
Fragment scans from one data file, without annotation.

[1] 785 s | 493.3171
[97.0641,1]  [173.1180,6]  [174.1181,1]
[301.1820,2]  [319.1923,6]  [475.3067,1]
[491.3000,1]  [493.3175,100]
